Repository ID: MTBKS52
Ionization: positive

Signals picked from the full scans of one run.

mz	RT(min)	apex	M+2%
158.965	13.06	6.4e1	-
224.994	13.06	2.3e1	-
142.987	13.06	2.3e1	-
125.967	13.06	1.5e1	-
137.981	13.06	1.5e1	-
141.967	13.11	8.0e1	-
137.969	13.11	1.4e1	-
101.508	13.11	1.1e1	-
145.958	13.12	3.0e1	-
110.968	13.13	1.8e1	-
223.996	13.14	1.0e2	-
564.571	13.14	6.1e0	-
155.968	13.15	1.6e1	-
137.975	13.16	1.5e1	-
139.992	13.17	5.5e1	-
128.955	13.17	1.2e1	-
526.530	13.17	8.1e0	-
111.524	13.17	8.3e1	-
124.975	13.18	1.1e1	-
427.385	13.19	4.1e0	-
158.969	13.20	6.4e1	-
141.002	13.20	4.3e1	-
113.017	13.21	4.3e1	-
114.020	13.21	1.7e1	-
153.960	13.21	1.6e1	-
126.974	13.21	1.2e1	-
315.914	13.21	5.1e0	-
141.967	13.22	6.5e1	-
150.001	13.22	1.1e1	-
145.959	13.24	2.8e1	-
101.073	13.27	3.9e1	-
532.522	13.27	6.2e0	-
130.966	13.28	1.1e1	-
201.013	13.28	9.1e0	-
124.955	13.29	1.1e1	-
143.965	13.31	5.6e1	-
115.964	13.31	1.5e1	-
102.101	13.33	1.0e1	-
282.916	13.34	1.7e1	-
101.089	13.34	1.1e1	-
113.970	13.34	1.4e1	-
186.985	13.37	8.6e1	-
137.966	13.37	1.2e1	-
110.523	13.37	9.1e0	-
155.965	13.38	9.9e0	-
113.513	13.38	7.1e0	-
108.029	13.39	1.2e1	-
140.953	13.39	2.7e1	-
137.959	13.39	9.1e0	-
154.976	13.40	6.6e1	-
141.000	13.40	4.8e1	-
153.959	13.40	2.0e1	-
130.971	13.40	9.1e0	-
548.524	13.41	9.6e0	-
494.484	13.42	7.1e0	-
115.966	13.43	1.8e1	-
576.564	13.43	1.0e1	-
102.513	13.43	6.6e0	-
158.966	13.44	5.3e1	-
126.987	13.45	6.1e0	-
224.987	13.45	2.5e1	-
487.387	13.45	1.5e1	-
139.027	13.45	1.4e1	-
531.382	13.46	8.1e0	-
102.034	13.48	7.1e0	-
225.003	13.49	2.9e1	-
142.988	13.49	2.8e1	-
101.510	13.49	1.0e1	-
101.018	13.49	7.1e0	-
139.991	13.50	5.9e1	-
313.894	13.50	1.1e1	-
108.963	13.50	6.1e0	-
186.984	13.51	8.4e1	-
143.966	13.51	7.4e1	-
113.968	13.51	2.2e1	-
354.924	13.51	1.7e1	-
151.987	13.51	7.1e0	-
180.960	13.51	6.1e0	-
285.915	13.52	7.6e0	-
101.073	13.53	3.8e1	-
140.999	13.55	4.5e1	-
462.389	13.55	7.1e0	-
112.522	13.56	4.6e1	-
165.989	13.56	2.5e1	-
147.945	13.56	8.6e0	-
119.017	13.56	7.1e0	-
151.981	13.57	7.8e0	-
154.974	13.58	6.0e1	-
111.525	13.59	8.7e1	-
185.986	13.60	2.4e1	-
476.421	13.60	1.5e1	-
153.982	13.61	1.5e1	-
399.311	13.61	1.5e1	-
256.914	13.61	1.3e1	-
606.657	13.61	1.0e1	-
144.987	13.61	2.6e1	-
100.511	13.62	6.7e1	-
115.963	13.62	1.0e1	-
568.593	13.63	1.1e1	-
153.959	13.64	1.7e1	-
